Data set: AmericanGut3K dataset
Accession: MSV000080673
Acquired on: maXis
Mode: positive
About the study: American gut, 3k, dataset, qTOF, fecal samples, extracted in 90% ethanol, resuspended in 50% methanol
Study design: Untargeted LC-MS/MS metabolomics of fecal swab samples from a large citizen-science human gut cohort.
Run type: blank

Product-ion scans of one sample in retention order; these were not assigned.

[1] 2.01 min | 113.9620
90.9470 41
91.0063 1
91.9497 1
99.9879 1
100.9430 22
108.9555 3
113.9634 100

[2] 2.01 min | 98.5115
77.9988 54
80.9727 6
87.0049 100
96.0092 25
96.9994 11

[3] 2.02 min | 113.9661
90.9476 50
91.9491 1
100.9430 16
108.9602 2
113.9638 100

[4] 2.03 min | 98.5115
77.0013 4
77.9991 21
81.9575 4
82.9963 7
86.0032 6
87.0041 100
90.9476 7
92.0026 5
96.0094 31
96.9992 11

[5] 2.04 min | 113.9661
90.9255 1
90.9481 45
100.0281 2
100.9435 34
104.0133 1
108.9607 4
113.9632 100

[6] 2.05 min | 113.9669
90.9474 33
91.9480 2
100.9429 28
108.9578 5
113.9635 100

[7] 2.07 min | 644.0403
247.9434 61
309.7881 52
344.8011 54
433.1378 88
462.0112 54
518.0004 54
536.7255 48
570.7365 66
640.8597 68
640.9998 100

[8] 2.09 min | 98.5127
74.9537 2
76.9997 3
77.9986 38
86.0047 3
87.0042 100
88.0084 3
90.9460 3
95.0121 3
96.0085 18
97.0067 10

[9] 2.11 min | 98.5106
77.9973 21
79.0019 7
82.9965 12
86.0066 8
86.9483 7
87.0047 100
95.0108 6
96.0100 30
97.0092 15

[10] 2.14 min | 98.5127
77.9980 38
82.9929 3
84.9265 4
86.0078 5
87.0035 100
88.0050 7
95.0108 3
96.0088 43
97.0070 8

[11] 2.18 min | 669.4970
125.9911 12
164.9039 8
227.9350 10
349.3149 9
541.0082 10
555.1492 10
602.0247 16
622.0308 100
623.0192 11
667.0048 9

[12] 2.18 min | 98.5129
77.9992 31
79.0001 3
82.9962 11
83.9959 3
87.0042 100
88.0034 18
90.9468 5
96.0089 43
97.0090 8
